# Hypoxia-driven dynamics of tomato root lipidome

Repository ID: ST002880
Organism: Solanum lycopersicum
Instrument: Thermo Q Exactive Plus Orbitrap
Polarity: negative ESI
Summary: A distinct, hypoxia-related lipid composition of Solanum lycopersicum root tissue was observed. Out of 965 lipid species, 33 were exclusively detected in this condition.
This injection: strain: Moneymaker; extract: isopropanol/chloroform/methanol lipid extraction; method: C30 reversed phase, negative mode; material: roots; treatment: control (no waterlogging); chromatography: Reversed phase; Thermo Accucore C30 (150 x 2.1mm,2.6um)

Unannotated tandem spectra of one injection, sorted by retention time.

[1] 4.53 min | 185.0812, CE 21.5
53.050 10
93.023 9
99.924 32
117.927 12
123.080 11
125.096 19
138.889 13
140.899 21
141.091 100
156.894 54
185.081 62

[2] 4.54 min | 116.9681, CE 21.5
70.903 7
99.924 100
100.925 19
116.967 7

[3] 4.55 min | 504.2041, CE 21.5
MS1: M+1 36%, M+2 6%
70.049 8
165.978 100

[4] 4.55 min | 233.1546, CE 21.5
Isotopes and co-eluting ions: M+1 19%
83.048 1
110.124 1
233.154 100

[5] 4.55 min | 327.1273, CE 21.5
58.029 1
68.947 6
68.951 10
75.007 2
83.049 1
99.925 2
100.932 1
115.919 1
116.927 11
143.113 1
147.835 1
283.137 2
315.127 1
327.127 100

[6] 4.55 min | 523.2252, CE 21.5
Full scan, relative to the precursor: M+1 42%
68.994 12
112.984 100

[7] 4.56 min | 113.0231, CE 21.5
68.994 100

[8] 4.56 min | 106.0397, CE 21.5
65.051 27
71.046 100
71.051 56
71.054 59
71.105 25
85.099 24
89.924 36
106.040 39

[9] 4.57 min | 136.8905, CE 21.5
72.026 1
93.033 10
99.924 2
100.925 1
136.891 100

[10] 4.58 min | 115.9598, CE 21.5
99.924 100
115.959 6

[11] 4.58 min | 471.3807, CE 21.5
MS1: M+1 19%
70.097 76
70.101 64
73.991 16
74.929 17
102.055 100
140.895 17
160.893 16
165.978 59
204.830 15
468.721 16

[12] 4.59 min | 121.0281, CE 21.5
71.033 14
94.028 5
95.050 2
121.028 100

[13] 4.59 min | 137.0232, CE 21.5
58.039 10
93.033 90
118.923 17
137.024 100

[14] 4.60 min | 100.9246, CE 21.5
99.924 28
100.899 1
100.925 26
100.932 100
100.961 1
100.968 1

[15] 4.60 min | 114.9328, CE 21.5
68.994 8
97.930 9
99.924 84
114.933 100

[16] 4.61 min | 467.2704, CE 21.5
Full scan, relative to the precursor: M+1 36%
51.920 5
66.979 1
146.048 10
304.251 1
467.270 100

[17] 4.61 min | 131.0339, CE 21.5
59.012 3
70.083 28
85.064 11
87.044 22
98.938 8
99.924 38
113.925 100
131.034 11

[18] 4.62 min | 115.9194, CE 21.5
99.924 10
115.919 100

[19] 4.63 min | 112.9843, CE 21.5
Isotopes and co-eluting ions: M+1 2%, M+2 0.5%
68.994 100
112.984 9

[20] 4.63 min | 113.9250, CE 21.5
68.994 19
69.998 14
71.070 1
71.074 2
97.930 12
113.925 100

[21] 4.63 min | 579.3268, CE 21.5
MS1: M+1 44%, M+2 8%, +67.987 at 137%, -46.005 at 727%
77.086 8
126.989 6
163.033 100
185.095 6
222.113 7
244.920 6
402.766 6
533.321 9

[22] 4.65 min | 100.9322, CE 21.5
83.929 1
100.932 100

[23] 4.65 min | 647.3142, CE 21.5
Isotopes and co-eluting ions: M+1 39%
68.994 13
112.984 100

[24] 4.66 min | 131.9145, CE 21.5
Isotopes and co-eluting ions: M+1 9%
99.924 7
100.932 6
115.919 100

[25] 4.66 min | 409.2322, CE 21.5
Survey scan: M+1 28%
69.958 7
69.962 10
163.033 100
381.236 3

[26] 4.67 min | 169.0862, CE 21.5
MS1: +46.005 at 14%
87.915 6
107.143 7
125.059 16
125.096 100
169.086 48

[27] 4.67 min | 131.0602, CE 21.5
53.027 2
85.064 7
87.044 17
98.922 2
98.938 4
99.924 34
113.925 100
131.060 53

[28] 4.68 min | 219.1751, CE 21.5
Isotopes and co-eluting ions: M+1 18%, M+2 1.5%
187.888 1
219.175 100

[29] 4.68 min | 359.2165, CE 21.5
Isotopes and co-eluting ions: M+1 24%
147.055 5
153.150 1
162.026 4
163.033 39
199.850 11
210.916 1
297.233 2
331.221 23
359.217 100

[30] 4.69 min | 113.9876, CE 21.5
68.994 100
69.998 95
82.964 3
97.930 74
113.988 13
